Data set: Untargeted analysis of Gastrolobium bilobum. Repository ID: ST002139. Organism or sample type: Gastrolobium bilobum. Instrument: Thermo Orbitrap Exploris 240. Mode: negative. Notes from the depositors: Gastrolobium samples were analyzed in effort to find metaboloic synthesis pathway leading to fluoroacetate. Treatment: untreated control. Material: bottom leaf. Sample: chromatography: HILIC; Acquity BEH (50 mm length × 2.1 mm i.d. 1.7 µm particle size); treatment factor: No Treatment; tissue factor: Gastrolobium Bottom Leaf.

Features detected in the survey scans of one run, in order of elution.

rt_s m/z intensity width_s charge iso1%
16 299.1139 1.0e5 1 - -
16 315.1816 9.5e4 1 - -
16 154.9987 6.6e4 1 - -
16 267.1238 6.1e4 1 - -
16 283.1550 5.9e4 1 - -
16 271.1189 5.4e4 1 - -
16 429.1217 5.3e5 1 - -
16 325.1294 4.8e5 1 - -
16 179.0350 3.0e5 1 - -
16 358.0780 3.0e5 0 - -
16 125.0972 2.3e5 1 - -
16 276.9936 2.2e5 1 - -
16 351.0872 2.1e5 1 - -
16 277.1843 2.0e5 1 - -
16 304.0126 2.0e5 1 - -
16 143.1078 1.9e5 1 - -
16 257.1396 1.8e5 1 - -
16 227.0558 1.6e5 2 - -
16 291.2000 1.6e5 1 - -
16 328.0256 1.4e5 1 - -
16 213.1134 1.4e5 1 - -
16 327.1452 1.0e5 1 - -
16 288.0492 9.6e4 1 - -
16 273.1346 7.2e4 1 - -
16 231.9244 6.4e4 1 - -
16 235.9968 5.1e5 1 - -
16 169.0143 4.4e5 1 - -
16 438.1772 4.4e5 1 - -
16 137.0244 4.0e5 1 - -
16 237.9938 2.1e5 1 - -
16 243.1238 1.9e5 1 - -
16 99.0088 1.7e5 1 - -
16 117.0193 1.4e5 1 - -
16 225.0769 1.2e5 1 - -
16 213.0769 1.2e5 2 - -
16 297.0980 1.1e5 1 - -
16 229.1081 1.1e5 1 - -
16 263.9965 9.5e4 1 - -
16 144.9918 7.4e4 2 - -
16 257.1030 6.9e4 1 - -
16 326.9916 6.3e4 1 - -
16 186.1136 5.6e5 1 1 16
16 251.9795 5.5e5 1 - -
16 159.0663 4.6e5 1 - -
16 211.1340 4.2e5 1 - -
16 291.1054 2.7e5 0 - -
16 197.0819 2.0e5 1 - -
16 201.0771 1.5e5 1 - -
16 199.0975 1.4e5 1 - -
16 293.1024 1.4e5 1 - -
16 241.0712 1.3e5 1 - -
16 199.0613 1.3e5 1 - -
16 68.0016 1.2e5 2 - -
16 283.0822 1.2e5 1 - -
16 283.1187 7.9e4 1 - -
16 364.0102 7.8e4 1 - -
16 229.0718 7.6e4 1 - -
16 163.9858 7.6e4 3 - -
16 295.1200 6.3e4 1 - -
16 196.0615 5.3e5 1 - -
16 269.1313 3.6e5 1 - -
16 338.1569 3.2e5 1 - -
16 369.1213 3.2e5 1 - -
16 294.0468 3.1e5 1 - -
16 365.1386 9.4e4 1 - -
16 381.1929 6.8e4 2 - -
16 366.8572 7.6e4 2 - -
16 145.9417 6.0e4 1 - -
17 219.0146 4.6e5 1 - -
17 277.1226 3.1e5 1 - -
17 278.0681 2.6e5 1 - -
17 205.0353 2.3e5 0 - -
17 369.0251 2.2e5 1 - -
17 155.8742 1.9e5 1 - -
17 339.0207 1.9e5 1 - -
17 189.9316 1.6e5 3 - -
17 142.9987 1.2e5 0 - -
17 102.9488 1.1e5 3 - -
17 287.0020 1.1e5 1 - -
17 152.0352 8.8e4 1 - -
17 356.0107 7.2e4 1 - -
17 170.8842 7.2e4 1 - -
17 145.0870 6.4e4 1 - -
17 122.8945 5.8e4 2 - -
17 279.0106 3.4e5 1 - -
17 136.8631 3.3e5 1 - -
17 224.9088 2.9e5 2 - -
17 245.8949 2.8e5 1 - -
17 168.8871 2.3e5 1 - -
17 239.9037 2.3e5 1 - -
17 195.9061 2.1e5 1 - -
17 240.9022 1.9e5 1 - -
17 391.1159 1.6e5 1 - -
17 313.0996 1.4e5 1 - -
17 188.8947 1.1e5 1 - -
17 240.0360 1.1e5 0 - -
17 336.8587 1.0e5 3 - -
17 199.0069 9.7e4 1 - -
17 190.8585 9.4e4 1 - -
17 181.0619 7.2e4 1 - -
17 159.8787 6.4e4 1 - -
17 202.0733 6.4e4 2 - -
17 138.8602 5.8e4 1 - -
17 415.1977 5.4e4 1 - -
17 212.8847 4.0e5 1 - -
17 197.8898 2.2e5 2 - -
17 432.1874 2.0e5 1 - -
17 261.0780 1.6e5 1 - -
17 157.8719 1.2e5 1 - -
17 213.9167 8.4e4 1 - -
17 165.0226 8.0e4 5 - -
17 159.8868 7.5e4 1 - -
17 161.8847 6.7e4 1 - -
17 185.8657 3.2e5 2 - -
17 141.8680 2.4e5 1 - -
17 258.9159 1.6e5 8 - -
17 213.8833 1.3e5 2 - -
17 188.9331 1.3e5 3 - -
17 143.8652 1.2e5 1 - -
17 386.8412 9.7e4 3 - -
17 256.0860 9.0e4 1 - -
17 291.0471 8.2e4 1 - -
17 207.0774 7.5e4 1 - -
17 305.0992 7.1e4 1 - -
17 377.0702 2.4e5 1 - -
17 170.8709 7.7e4 5 - -
17 146.9234 7.1e4 3 - -
17 299.0539 5.6e4 1 - -
17 194.9243 5.3e4 2 - -
17 115.0035 4.4e5 0 - -
17 93.0079 4.1e5 3 - -
17 82.9541 3.2e5 1 - -
17 164.8361 2.6e5 3 - -
17 394.1256 1.8e5 1 - -
17 84.9512 9.0e4 1 - -
17 233.0780 8.7e4 1 - -
17 210.8673 6.9e4 2 - -
17 189.8532 5.4e4 1 - -
17 284.0753 5.4e4 1 - -
17 171.0663 4.9e4 3 - -
17 216.0877 2.9e5 1 - -
17 339.8383 1.3e5 2 - -
17 167.9317 1.1e5 1 - -
17 206.0591 9.1e4 1 - -
17 265.8773 9.0e4 1 - -
17 559.3120 8.2e4 1 - -
17 163.9288 6.2e4 2 - -
18 235.0572 1.5e5 1 - -
18 257.0268 8.5e4 1 - -
18 320.0225 7.6e4 1 - -
18 362.8753 5.5e4 5 - -
18 182.8967 5.1e4 7 - -
18 68.0142 5.0e4 5 - -
18 180.8996 1.4e5 8 - -
18 100.9336 5.2e5 1 - -
18 329.1241 4.9e4 1 - -
18 71.0138 1.6e5 2 - -
18 199.9813 9.7e4 2 - -
18 237.0769 5.8e4 1 - -
18 247.9600 5.6e4 2 - -
18 299.9191 9.5e4 7 - -
18 249.9423 6.5e4 1 - -
18 199.8051 6.4e4 2 - -
18 256.0410 4.7e4 2 - -
18 390.8703 5.9e4 7 - -
18 146.0347 5.4e4 2 - -
18 315.8334 5.0e4 3 - -
18 273.8912 4.9e4 4 - -
19 229.9372 2.6e5 7 - -
19 171.9469 8.9e4 4 - -
19 167.8367 6.8e4 7 - -
19 349.8672 6.0e4 8 - -
19 197.9632 1.6e5 7 - -
19 188.1009 1.6e5 1 1 13
19 119.9470 6.5e4 2 - -
19 335.8910 6.2e4 5 - -
19 102.9319 5.3e4 2 - -
19 136.8917 4.8e4 3 - -
19 394.0563 2.1e5 1 1 14
19 116.9285 2.0e5 21 - -
19 134.8946 1.7e5 3 - -
19 213.8794 1.0e5 3 - -
19 99.9258 8.4e4 3 - -
19 445.0534 7.5e4 1 - -
19 153.8686 5.7e4 2 - -
19 289.1042 4.5e5 1 1 16
19 173.9262 4.2e5 6 - -
19 340.1013 7.6e4 1 - -
19 226.1086 6.8e4 1 - -
19 250.0933 5.6e4 2 - -
19 145.9236 1.9e5 3 1 14
19 262.0852 9.5e4 1 - -
19 287.0227 9.3e4 2 - -
19 272.1142 8.0e4 1 - -
19 259.8162 7.5e4 4 - -
19 98.9392 6.9e4 3 - -
19 177.9031 6.6e4 3 - -
19 101.9338 1.6e5 3 - -
19 118.9242 6.7e4 2 - -
19 101.9415 5.5e4 2 - -
